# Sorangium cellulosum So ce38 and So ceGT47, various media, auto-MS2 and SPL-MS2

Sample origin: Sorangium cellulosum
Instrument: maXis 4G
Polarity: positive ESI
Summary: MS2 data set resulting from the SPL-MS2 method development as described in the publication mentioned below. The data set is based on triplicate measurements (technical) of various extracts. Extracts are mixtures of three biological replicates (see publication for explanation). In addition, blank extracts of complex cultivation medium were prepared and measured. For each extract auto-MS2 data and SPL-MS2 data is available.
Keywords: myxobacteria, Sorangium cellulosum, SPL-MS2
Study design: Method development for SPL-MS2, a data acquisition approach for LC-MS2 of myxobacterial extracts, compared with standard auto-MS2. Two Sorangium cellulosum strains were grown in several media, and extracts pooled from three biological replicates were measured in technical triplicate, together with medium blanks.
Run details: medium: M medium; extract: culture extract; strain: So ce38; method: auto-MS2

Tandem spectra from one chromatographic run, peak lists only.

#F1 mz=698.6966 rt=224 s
680.3145	4
656.2985	7
570.2829	5
569.2796	8
459.2541	8
458.2498	30
442.2244	7
441.2242	17
427.1585	6
424.1956	5
349.6635	5
277.1176	9
272.1712	29
256.1473	11
255.1451	100
230.1497	9
212.1401	7
159.0920	9

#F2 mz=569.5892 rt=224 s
551.2644	2
527.2581	5
441.2204	3
425.2356	3
343.1959	5
298.1176	6
273.1739	4
272.1714	10
270.1228	11
268.1382	2
257.1512	3
256.1481	14
255.1447	100
244.1273	2
230.1497	7
213.1227	8
212.1402	6
175.1193	5

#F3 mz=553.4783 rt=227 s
418.2190	6
350.1777	5
343.6744	10
343.1729	7
279.1266	6
278.1572	14
277.1545	100
277.1177	78
249.1592	12
244.1290	10
232.1169	6
231.1131	29
213.1620	7
213.1224	6
211.1432	19
209.0935	7
171.1121	6
166.0863	10

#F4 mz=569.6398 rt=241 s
532.2850	7
407.2390	3
343.1955	8
329.1891	4
329.0835	4
325.1479	6
324.1541	6
246.1354	7
245.1310	16
244.1290	100
235.1088	4
227.1740	8
227.1031	4
226.1174	4
213.1236	6
206.1010	4
205.0971	10
197.1281	7

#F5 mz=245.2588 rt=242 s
229.1039	8
228.1007	8
218.1374	16
217.1338	82
200.1064	11
189.1398	8
173.1160	11
172.1123	61
155.0771	6
154.0746	100
153.0655	9
148.0753	9

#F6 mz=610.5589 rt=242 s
489.2724	3
485.7763	4
455.2257	4
364.2211	3
358.1752	6
352.1975	9
330.1848	3
304.1472	3
254.1321	12
253.1289	100
245.1284	7
236.1221	4
235.1187	27
231.1126	6
213.1213	3
207.1240	5

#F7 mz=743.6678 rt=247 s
741.4138	38
741.3773	50
740.3741	50
596.3115	77
578.3056	63
550.3093	42
518.3045	36
516.2532	41
501.2845	41
479.2350	78
462.2046	45
445.1847	38
320.1611	45
254.1489	36
237.1333	100
213.1227	48
212.1418	38

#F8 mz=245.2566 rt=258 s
243.1148	9
228.1013	15
218.1371	19
217.1332	66
200.1086	11
173.1149	13
172.1122	54
155.0769	17
154.0743	100
153.0653	16

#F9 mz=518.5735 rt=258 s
500.2854	5
407.2647	9
372.1900	6
344.1969	5
270.1819	4
261.2000	16
260.1969	85
260.1111	5
259.1084	25
252.1687	4
243.1701	9
242.1856	15
233.1636	8
232.1154	16
231.1127	100
213.1262	5
197.1656	4
147.1137	6

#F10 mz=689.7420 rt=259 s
671.3486	9
615.3308	16
614.3275	36
587.3359	12
586.3332	35
518.2958	15
501.2452	10
468.2633	33
467.2603	97
444.2235	15
440.2682	20
439.2658	100
355.1798	15
354.1768	90
336.1654	30
326.1809	10
297.1559	18
223.1078	12

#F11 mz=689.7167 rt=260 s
615.3328	12
614.3286	34
587.3358	10
586.3341	30
502.2490	6
501.2423	10
468.2632	20
467.2607	89
444.2245	9
440.2687	23
439.2655	100
355.1787	19
354.1768	83
337.1675	6
336.1669	26
297.1560	16
279.1463	6
223.1082	9

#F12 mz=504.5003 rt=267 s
421.2772	8
331.1834	8
330.1811	11
320.1599	10
311.1421	8
292.1270	9
279.1342	12
260.1955	28
246.0971	19
245.0924	100
227.1720	16
223.1068	15
203.0818	23
199.1834	10
197.1631	10
185.1282	13
173.0931	24
147.1132	11
